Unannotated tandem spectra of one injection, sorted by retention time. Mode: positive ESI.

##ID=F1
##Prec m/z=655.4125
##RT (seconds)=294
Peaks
653.381|0.86
652.876|0.70
652.377|1.00
437.264|0.19
305.170|0.27
303.181|0.38
287.161|0.26
243.131|0.22
180.110|0.50
177.120|0.45
166.093|0.23
155.078|0.33
133.091|0.46
111.049|0.22

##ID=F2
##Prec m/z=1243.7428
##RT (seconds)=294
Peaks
1243.742|1.00
680.229|0.06
303.187|0.08
249.145|0.07
235.120|0.09
231.138|0.06
225.086|0.07
217.123|0.06
199.104|0.07
191.098|0.06
180.108|0.09
173.091|0.08
166.094|0.06
155.077|0.09

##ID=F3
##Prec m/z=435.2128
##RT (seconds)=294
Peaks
435.212|0.45
365.202|0.15
364.197|0.60
349.172|0.18
311.153|0.11
214.097|0.11
181.058|0.10
180.109|0.18
151.086|0.13
149.068|0.15
139.056|1.00
133.071|0.24
121.070|0.51
107.056|0.12

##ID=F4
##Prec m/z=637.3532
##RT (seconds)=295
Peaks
637.354|0.45
513.267|0.05
512.262|0.13
470.284|0.06
469.279|0.20
345.192|0.22
344.189|1.00
343.182|0.55

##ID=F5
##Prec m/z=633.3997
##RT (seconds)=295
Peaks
512.264|0.15
469.279|0.22
344.189|1.00
343.182|0.57
133.091|0.04

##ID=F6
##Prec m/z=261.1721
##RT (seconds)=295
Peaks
261.174|0.18
188.152|0.49
175.045|0.23
170.114|0.27
165.060|0.21
147.051|0.36
141.074|0.15
132.086|0.24
130.073|0.16
120.087|1.00
119.053|0.22
114.047|0.13
105.075|0.17
103.058|0.41

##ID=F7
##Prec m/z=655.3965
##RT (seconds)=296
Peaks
653.374|0.72
652.872|1.00
652.374|0.58
652.304|0.23
481.279|0.30
437.254|0.31
393.228|0.19
344.190|0.28
312.144|0.19
208.102|0.19
180.109|0.80
177.121|0.39
155.077|0.25
133.093|0.27

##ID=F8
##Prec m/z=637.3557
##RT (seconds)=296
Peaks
637.354|0.36
513.266|0.04
512.264|0.12
470.283|0.06
469.280|0.15
346.195|0.03
345.193|0.21
344.190|1.00
343.182|0.38

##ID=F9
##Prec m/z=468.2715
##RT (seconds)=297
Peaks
468.271|0.11
346.196|0.03
345.192|0.22
344.189|1.00
343.181|0.16
285.173|0.07
271.155|0.06
180.109|0.03
157.087|0.03
156.084|0.36
110.076|0.22

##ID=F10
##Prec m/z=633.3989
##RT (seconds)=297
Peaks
512.264|0.14
469.279|0.17
344.190|1.00
343.181|0.51
271.156|0.03

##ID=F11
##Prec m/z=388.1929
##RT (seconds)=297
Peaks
370.180|0.13
325.121|0.10
297.125|0.22
250.118|0.20
238.119|0.13
206.061|0.07
205.059|0.61
193.058|0.13
177.062|1.00
165.060|0.10
137.064|0.08
134.073|0.12
133.071|0.84
105.075|0.11

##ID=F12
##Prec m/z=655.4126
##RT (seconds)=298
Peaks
652.876|0.17
652.369|0.20
331.190|0.20
243.133|0.15
239.160|0.17
199.103|0.16
180.108|0.35
177.120|0.62
155.076|0.33
133.092|1.00
131.075|0.15
113.064|0.14
111.048|0.25
91.052|0.20

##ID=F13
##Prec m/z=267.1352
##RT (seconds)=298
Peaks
207.110|0.20
203.114|0.19
189.099|0.17
175.117|0.10
166.067|0.12
165.062|1.00
157.106|0.10
153.060|0.13
151.045|0.18
149.101|0.17
147.050|0.19
136.045|0.09
121.072|0.11
119.054|0.09

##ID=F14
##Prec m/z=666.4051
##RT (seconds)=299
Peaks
569.340|0.29
525.312|0.47
481.285|0.80
437.255|0.65
393.226|0.47
305.171|0.64
261.140|0.37
199.104|0.63
180.108|0.56
177.122|0.28
155.077|0.37
144.085|0.28
133.092|1.00
111.050|0.29

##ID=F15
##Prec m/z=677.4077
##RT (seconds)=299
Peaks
675.390|0.41
674.887|0.81
674.390|1.00
481.284|0.33
431.229|0.29
430.218|0.42
393.228|0.28
331.180|0.26
305.169|0.26
180.111|0.48
177.118|0.40
166.094|0.37
159.098|0.26
133.092|0.79

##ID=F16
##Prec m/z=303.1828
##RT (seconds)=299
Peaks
245.174|0.19
243.158|0.08
243.118|0.11
238.118|0.09
186.133|0.09
180.110|1.00
166.091|0.10
138.097|0.15
124.081|0.10
121.093|0.20
120.085|0.13
108.085|0.08
106.071|0.10
95.088|0.13

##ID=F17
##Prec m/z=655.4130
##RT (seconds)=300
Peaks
653.336|0.18
344.183|0.18
343.181|0.20
331.188|0.17
243.133|0.23
239.162|0.19
195.131|0.19
180.109|0.45
177.121|0.62
166.096|0.24
155.076|0.31
137.068|0.28
133.091|1.00
111.052|0.22

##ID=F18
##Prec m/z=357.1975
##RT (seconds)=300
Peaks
357.197|0.59
355.224|0.15
247.071|0.18
219.075|0.14
205.056|0.12
186.097|0.11
177.068|0.12
166.092|0.36
149.065|0.12
146.066|0.94
128.059|0.12
121.091|0.13
120.086|1.00
96.048|0.78

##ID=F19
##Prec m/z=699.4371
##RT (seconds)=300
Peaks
697.909|0.17
697.411|0.54
696.909|0.45
696.402|0.71
419.243|0.18
301.170|0.17
243.134|0.19
221.149|0.15
180.109|0.38
177.120|0.36
166.092|0.16
155.076|0.18
133.092|1.00
111.051|0.15

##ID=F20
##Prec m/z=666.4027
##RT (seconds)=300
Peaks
635.332|0.32
525.309|0.53
482.292|0.32
481.280|0.55
468.260|0.35
467.261|0.38
437.257|0.53
303.185|0.32
228.149|0.31
180.109|1.00
177.120|0.66
166.095|0.51
133.092|0.94
120.086|0.34

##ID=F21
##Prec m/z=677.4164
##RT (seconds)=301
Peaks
674.882|0.15
674.384|0.12
331.185|0.10
287.158|0.12
243.132|0.12
199.105|0.23
180.111|0.25
177.120|0.50
166.094|0.11
155.077|0.25
137.065|0.13
133.092|1.00
113.064|0.13
111.048|0.18

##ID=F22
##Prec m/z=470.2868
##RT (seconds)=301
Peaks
470.286|0.36
346.200|0.22
346.144|0.07
345.196|1.00
344.189|0.40
343.180|0.06
285.173|0.13
271.156|0.04
180.110|0.09
178.093|0.04
166.094|0.18
156.084|0.13
126.097|0.05
110.076|0.09

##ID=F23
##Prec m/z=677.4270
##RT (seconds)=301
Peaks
674.889|0.12
431.222|0.12
430.216|0.17
287.159|0.18
243.135|0.17
195.131|0.13
180.109|0.19
177.120|0.36
157.093|0.15
155.077|0.20
137.065|0.16
133.092|1.00
131.075|0.13
111.050|0.15

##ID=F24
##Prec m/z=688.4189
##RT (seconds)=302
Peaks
569.343|0.55
525.316|0.56
481.282|1.00
437.256|0.90
393.228|0.90
349.196|0.49
305.170|0.61
301.167|0.42
261.141|0.61
180.110|0.56
177.120|0.70
144.084|0.42
134.096|0.37
133.092|0.97

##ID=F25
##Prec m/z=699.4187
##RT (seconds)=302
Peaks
699.411|1.00
697.897|0.06
697.402|0.16
696.901|0.16
696.402|0.30
613.376|0.06
481.287|0.09
437.256|0.07
393.226|0.08
349.194|0.06
180.109|0.11
177.118|0.10
155.078|0.06
133.093|0.11

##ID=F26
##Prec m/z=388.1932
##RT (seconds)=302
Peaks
269.101|0.21
250.117|0.42
238.116|0.19
205.058|0.57
204.108|0.19
180.112|0.35
177.061|0.89
151.114|0.20
151.043|0.21
149.067|0.26
134.071|0.24
133.071|1.00
121.069|0.24
120.084|0.28

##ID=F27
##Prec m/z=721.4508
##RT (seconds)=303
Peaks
719.421|0.59
718.916|0.49
718.419|0.96
472.232|0.52
437.259|0.25
393.229|0.23
321.136|0.24
243.139|0.24
199.107|0.22
180.109|0.50
177.120|0.79
155.076|0.62
133.092|1.00
113.065|0.23

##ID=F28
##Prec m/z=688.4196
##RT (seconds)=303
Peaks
686.330|0.34
569.345|0.27
526.312|0.31
525.317|0.41
481.282|0.63
437.257|0.57
393.228|0.34
375.212|0.27
349.198|0.39
305.170|0.46
180.111|0.55
177.120|0.36
137.065|0.37
133.091|1.00

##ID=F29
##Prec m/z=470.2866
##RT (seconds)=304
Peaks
470.287|0.36
468.324|0.15
346.143|0.27
345.195|1.00
344.189|0.77
343.182|0.16
285.172|0.22
180.109|0.44
178.094|0.11
166.095|0.26
156.083|0.21
124.082|0.15
120.087|0.15
110.077|0.22

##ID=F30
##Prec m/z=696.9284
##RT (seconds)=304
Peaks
437.253|0.12
393.222|0.22
305.169|0.12
287.161|0.15
283.188|0.14
243.138|0.14
199.104|0.20
180.109|0.24
177.120|0.53
155.078|0.25
151.103|0.13
137.066|0.19
133.092|1.00
131.075|0.15

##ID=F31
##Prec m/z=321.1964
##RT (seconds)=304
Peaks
275.187|0.12
233.176|0.09
196.106|0.18
178.094|0.40
169.112|0.08
168.109|0.74
166.094|0.09
151.102|0.09
150.098|1.00
148.083|0.09
137.084|0.07
136.082|0.65
126.097|0.15
108.086|0.73

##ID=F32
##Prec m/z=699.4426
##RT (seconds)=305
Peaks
696.904|0.17
696.398|0.16
327.218|0.14
303.183|0.15
243.134|0.16
199.108|0.13
180.112|0.19
177.120|0.60
175.104|0.16
155.077|0.36
142.092|0.20
137.067|0.14
133.092|1.00
111.050|0.20

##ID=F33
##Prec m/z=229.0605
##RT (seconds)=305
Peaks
229.059|0.22
186.071|0.07
185.068|0.39
184.060|0.13
173.067|0.07
168.067|0.07
158.076|0.12
157.071|1.00
139.060|0.25
131.056|0.14
129.075|0.12
128.068|0.40
127.062|0.10
126.052|0.06

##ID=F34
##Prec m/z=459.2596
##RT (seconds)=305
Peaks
332.161|0.41
327.144|0.32
315.149|0.36
303.157|0.30
298.139|0.35
259.111|0.35
238.177|0.33
229.062|0.40
181.109|0.37
180.111|1.00
159.120|0.40
145.107|0.35
137.067|0.46
95.057|0.35

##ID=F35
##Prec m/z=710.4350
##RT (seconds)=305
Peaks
569.342|0.49
525.312|0.46
482.287|0.30
481.287|1.00
437.258|0.51
393.227|0.61
349.198|0.64
305.170|0.33
261.143|0.32
217.114|0.40
180.110|0.48
177.119|0.37
133.092|0.86
111.051|0.35

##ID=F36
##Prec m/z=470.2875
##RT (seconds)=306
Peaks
470.287|0.49
347.201|0.04
346.199|0.23
346.143|0.04
345.197|1.00
344.189|0.10
285.173|0.05
272.162|0.04
180.110|0.08
178.092|0.03
166.093|0.12
126.097|0.06
110.077|0.04

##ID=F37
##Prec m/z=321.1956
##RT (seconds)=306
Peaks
246.147|0.17
233.174|0.13
196.104|0.20
178.096|0.42
169.111|0.14
168.110|0.70
166.093|0.12
151.101|0.19
150.098|1.00
148.084|0.30
136.082|0.61
134.103|0.18
126.098|0.22
108.086|0.98

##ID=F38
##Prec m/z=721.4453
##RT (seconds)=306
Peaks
718.416|0.21
598.323|0.26
597.320|0.18
474.241|0.20
473.237|0.71
472.231|0.73
221.150|0.14
199.105|0.15
180.109|0.14
177.120|0.45
175.103|0.13
155.077|0.24
133.092|1.00
111.048|0.17

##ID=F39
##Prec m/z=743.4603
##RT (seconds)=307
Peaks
741.932|0.26
741.432|0.50
740.933|0.44
740.426|0.57
525.314|0.30
481.280|0.21
442.223|0.23
349.197|0.19
217.114|0.17
180.111|0.28
177.120|0.75
155.077|0.22
151.100|0.19
133.092|1.00

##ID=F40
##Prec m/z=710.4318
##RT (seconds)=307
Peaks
708.319|0.28
525.314|0.33
482.278|0.21
481.286|0.32
459.226|0.42
437.248|0.28
375.221|0.31
343.182|0.23
303.184|0.29
180.110|1.00
177.119|0.45
166.095|0.29
160.048|0.21
133.092|0.82

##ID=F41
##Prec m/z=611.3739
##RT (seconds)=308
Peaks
611.371|0.06
594.365|0.21
593.362|0.61
470.278|0.05
469.276|0.32
468.272|1.00
466.254|0.06
345.192|0.13
344.189|0.55
343.181|0.22
329.165|0.09
301.169|0.15
194.090|0.05
180.110|0.07

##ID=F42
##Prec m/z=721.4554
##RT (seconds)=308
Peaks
598.329|0.14
597.312|0.16
473.236|0.52
472.231|0.46
243.131|0.17
239.160|0.15
180.110|0.19
178.124|0.14
177.120|0.54
175.105|0.14
155.076|0.23
137.065|0.16
133.092|1.00
111.048|0.15

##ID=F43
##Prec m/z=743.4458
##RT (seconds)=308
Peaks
743.439|1.00
741.437|0.11
740.930|0.12
740.431|0.19
569.336|0.08
525.315|0.07
481.289|0.10
437.259|0.10
393.226|0.07
305.170|0.06
180.111|0.07
177.120|0.17
155.078|0.09
133.092|0.23

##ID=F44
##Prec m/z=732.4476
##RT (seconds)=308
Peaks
569.344|0.63
525.312|0.66
481.287|0.62
437.257|0.66
393.229|0.53
349.200|0.38
305.171|0.59
287.164|0.44
261.141|0.34
244.141|0.39
180.109|0.62
177.120|0.55
155.079|0.39
133.092|1.00

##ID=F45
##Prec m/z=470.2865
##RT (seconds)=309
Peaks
470.286|0.29
468.332|0.14
347.149|0.22
346.199|0.20
346.144|1.00
345.196|0.67
344.188|0.26
329.138|0.12
328.134|0.67
287.127|0.08
180.111|0.23
166.094|0.30
156.084|0.15
110.076|0.08

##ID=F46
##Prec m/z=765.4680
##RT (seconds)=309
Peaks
763.452|0.44
762.948|0.67
762.447|0.60
525.315|0.21
481.287|0.29
437.255|0.32
418.232|0.21
305.171|0.21
303.185|0.22
287.163|0.28
180.111|0.55
177.120|0.39
155.077|0.27
133.092|1.00

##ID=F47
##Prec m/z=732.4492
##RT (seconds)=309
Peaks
613.366|0.30
569.341|0.25
526.328|0.29
525.313|0.30
481.287|0.40
437.256|0.30
349.200|0.34
305.172|0.33
303.191|0.32
261.140|0.36
244.141|0.23
180.110|0.73
177.121|0.49
133.091|1.00

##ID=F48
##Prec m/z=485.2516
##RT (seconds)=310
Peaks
362.167|0.10
361.163|0.26
360.162|1.00
359.175|0.18
357.155|0.10
345.163|0.16
301.165|0.09
273.136|0.08
272.140|0.14
180.110|0.19
166.094|0.13
130.096|0.08
126.097|0.11
120.083|0.09

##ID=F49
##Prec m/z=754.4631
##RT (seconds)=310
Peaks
569.343|0.37
525.314|0.53
481.287|0.55
437.255|0.33
393.230|0.32
349.202|0.30
305.171|0.34
261.144|0.30
243.134|0.19
180.110|0.28
177.121|0.42
155.077|0.29
133.092|1.00
111.053|0.23

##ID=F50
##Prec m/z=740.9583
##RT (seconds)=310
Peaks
419.250|0.17
292.145|0.16
243.135|0.20
221.146|0.14
195.131|0.18
181.106|0.17
180.110|0.16
177.121|0.59
155.078|0.25
137.068|0.17
136.084|0.16
134.097|0.16
133.093|1.00
111.049|0.23

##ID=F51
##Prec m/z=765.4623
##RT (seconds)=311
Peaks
765.458|1.00
763.449|0.09
762.951|0.19
762.448|0.15
569.342|0.10
525.316|0.05
481.287|0.08
393.230|0.06
349.202|0.05
180.110|0.10
177.121|0.13
155.078|0.05
134.096|0.05
133.092|0.27

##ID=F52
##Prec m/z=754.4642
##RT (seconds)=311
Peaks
613.367|0.20
569.345|0.45
526.327|0.25
525.316|0.35
481.286|0.56
437.259|0.32
393.231|0.44
349.202|0.37
305.171|0.30
287.163|0.23
261.143|0.22
180.109|0.39
177.120|0.40
133.093|1.00

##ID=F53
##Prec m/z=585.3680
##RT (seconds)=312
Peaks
585.371|0.47
461.280|0.23
461.180|0.14
460.280|1.00
460.175|0.39
303.184|0.19
296.194|0.14
295.190|0.82
295.089|0.30
283.191|0.15
251.096|0.15
225.143|0.18
180.112|0.43
162.111|0.16

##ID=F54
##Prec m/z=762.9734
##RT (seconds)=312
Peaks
525.318|0.22
481.288|0.33
437.254|0.18
393.227|0.23
375.224|0.21
331.189|0.24
327.218|0.21
305.177|0.19
221.147|0.18
180.111|0.38
177.121|0.61
155.078|0.34
133.092|1.00
111.049|0.22

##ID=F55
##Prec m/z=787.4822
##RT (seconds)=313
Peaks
787.475|1.00
785.461|0.12
784.971|0.17
784.466|0.10
525.311|0.10
481.287|0.09
437.260|0.05
393.232|0.05
303.181|0.08
261.147|0.05
180.112|0.08
177.122|0.10
155.079|0.04
133.093|0.16

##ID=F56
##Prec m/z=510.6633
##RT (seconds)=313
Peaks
387.182|0.28
275.191|0.26
213.113|0.22
181.116|0.21
180.112|0.74
177.123|0.44
166.096|0.24
150.065|0.23
137.066|0.35
133.094|1.00
116.076|0.23
113.066|0.21
111.051|0.27
107.055|0.25

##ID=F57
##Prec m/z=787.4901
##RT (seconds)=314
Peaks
787.482|1.00
785.473|0.12
784.978|0.12
784.472|0.15
569.351|0.09
481.291|0.10
437.264|0.07
393.238|0.07
303.192|0.07
180.113|0.13
177.123|0.22
166.096|0.06
155.081|0.07
133.095|0.28

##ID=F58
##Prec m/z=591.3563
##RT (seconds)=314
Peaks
591.356|0.29
589.340|0.05
468.277|0.12
467.269|0.13
466.262|0.20
465.255|0.04
421.260|0.06
345.197|0.08
344.194|0.52
343.188|1.00
298.187|0.18
297.180|0.07
271.160|0.05
180.115|0.12

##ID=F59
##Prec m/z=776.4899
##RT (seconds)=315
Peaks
613.373|0.30
569.352|0.51
525.325|0.62
481.298|0.70
437.263|0.36
375.229|0.28
349.202|0.40
331.196|0.29
261.148|0.28
180.112|0.47
177.123|0.71
166.096|0.27
155.079|0.43
133.094|1.00

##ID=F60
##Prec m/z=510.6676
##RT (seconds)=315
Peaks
388.201|0.20
385.179|0.24
385.154|0.20
384.167|0.23
367.167|0.18
298.127|0.19
281.140|0.19
263.120|0.19
206.094|0.18
180.113|1.00
166.099|0.31
137.071|0.23
133.095|0.39
110.077|0.18

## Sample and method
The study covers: Homo sapiens, Rattus norvegicus
Mass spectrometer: maXis
Preparation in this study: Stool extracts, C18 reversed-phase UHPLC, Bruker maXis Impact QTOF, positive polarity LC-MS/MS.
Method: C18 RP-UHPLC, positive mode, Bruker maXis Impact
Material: stool
Study: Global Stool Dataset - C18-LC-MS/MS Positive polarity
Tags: Stool
